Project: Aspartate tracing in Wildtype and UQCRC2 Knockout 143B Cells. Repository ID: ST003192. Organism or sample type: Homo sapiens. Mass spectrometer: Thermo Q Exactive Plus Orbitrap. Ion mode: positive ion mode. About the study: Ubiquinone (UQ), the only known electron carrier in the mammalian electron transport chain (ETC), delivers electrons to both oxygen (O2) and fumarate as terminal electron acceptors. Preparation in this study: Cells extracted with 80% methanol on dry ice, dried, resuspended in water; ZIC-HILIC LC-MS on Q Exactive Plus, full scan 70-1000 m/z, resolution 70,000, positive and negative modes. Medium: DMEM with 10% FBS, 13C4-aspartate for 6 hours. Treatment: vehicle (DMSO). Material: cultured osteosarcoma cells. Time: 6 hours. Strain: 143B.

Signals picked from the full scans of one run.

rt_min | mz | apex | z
0.83 | 222.185 | 4.1e4 | -
0.83 | 147.984 | 4.0e4 | -
0.83 | 211.126 | 3.9e4 | -
0.83 | 241.169 | 3.6e4 | -
0.83 | 408.244 | 3.6e4 | -
0.85 | 396.331 | 4.2e4 | -
0.85 | 214.142 | 3.9e4 | -
0.85 | 220.169 | 3.6e4 | -
0.85 | 892.539 | 3.5e4 | -
0.88 | 224.914 | 9.6e4 | -
0.88 | 198.196 | 3.9e4 | -
0.88 | 151.075 | 2.7e4 | -
0.90 | 234.185 | 4.3e4 | -
0.90 | 364.227 | 3.3e4 | -
0.92 | 192.175 | 3.9e4 | -
0.92 | 173.156 | 3.6e4 | -
0.92 | 380.336 | 3.4e4 | -
0.92 | 192.102 | 3.2e4 | -
0.92 | 162.091 | 2.7e4 | -
0.92 | 135.117 | 2.6e4 | -
0.95 | 249.185 | 3.7e4 | -
0.95 | 210.028 | 3.4e4 | -
0.95 | 458.383 | 3.3e4 | -
0.95 | 878.813 | 3.3e4 | -
0.95 | 198.112 | 3.0e4 | -
0.95 | 332.185 | 3.0e4 | -
0.95 | 148.112 | 2.9e4 | -
0.97 | 848.767 | 3.8e4 | -
0.97 | 470.420 | 3.7e4 | -
0.97 | 210.112 | 3.7e4 | -
0.97 | 185.082 | 3.6e4 | -
1.00 | 139.087 | 4.0e4 | -
1.00 | 186.149 | 3.6e4 | -
1.00 | 209.013 | 2.9e4 | -
1.00 | 115.054 | 2.7e4 | -
1.00 | 138.128 | 2.7e4 | -
1.00 | 282.154 | 2.5e4 | -
1.02 | 130.155 | 4.8e4 | -
1.05 | 484.384 | 3.1e4 | -
1.07 | 130.164 | 4.8e4 | -
